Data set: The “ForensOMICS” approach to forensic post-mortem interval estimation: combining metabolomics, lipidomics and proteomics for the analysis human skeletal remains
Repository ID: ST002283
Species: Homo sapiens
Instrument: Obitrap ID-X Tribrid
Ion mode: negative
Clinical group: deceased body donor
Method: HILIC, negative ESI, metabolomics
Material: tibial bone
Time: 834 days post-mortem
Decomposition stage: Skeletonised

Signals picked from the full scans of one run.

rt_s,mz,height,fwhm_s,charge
328,1139.696,9.5e4,6,1
328,612.437,6.5e4,12,1
328,1191.764,5.8e4,8,1
328,739.534,4.9e4,8,1
328,623.470,1.3e5,11,-
328,561.453,9.8e4,6,1
328,729.505,5.2e4,6,1
329,510.879,5.4e4,112,-
329,531.440,4.9e4,6,1
329,1130.671,7.2e4,6,1
329,1115.653,3.0e4,6,-
330,680.472,3.2e4,6,-
330,751.556,7.2e4,5,1
330,741.529,4.5e4,7,1
332,553.481,4.0e4,6,-
332,1109.685,2.9e4,9,-
332,614.497,4.5e4,6,1
333,658.506,8.5e4,6,1
333,579.497,5.0e4,9,1
333,842.580,2.7e4,5,-
335,807.574,1.4e5,9,-
335,1107.683,5.6e4,7,1
335,886.597,4.6e4,15,-
335,1081.665,4.2e4,10,1
335,974.665,4.2e4,6,1
335,841.576,3.6e4,8,-
335,660.458,1.3e5,11,1
335,931.579,1.1e5,6,1
335,856.613,3.1e4,6,-
335,1117.711,2.8e4,9,1
336,834.594,4.9e4,7,-
336,1093.669,6.4e4,7,1
337,1091.680,5.2e4,7,-
337,1103.690,3.9e4,7,-
337,605.440,3.9e4,9,1
337,1095.677,8.5e4,7,1
337,1067.632,6.8e4,6,1
337,1105.710,5.3e4,7,1
337,755.351,2.9e4,58,-
338,739.534,1.2e5,6,1
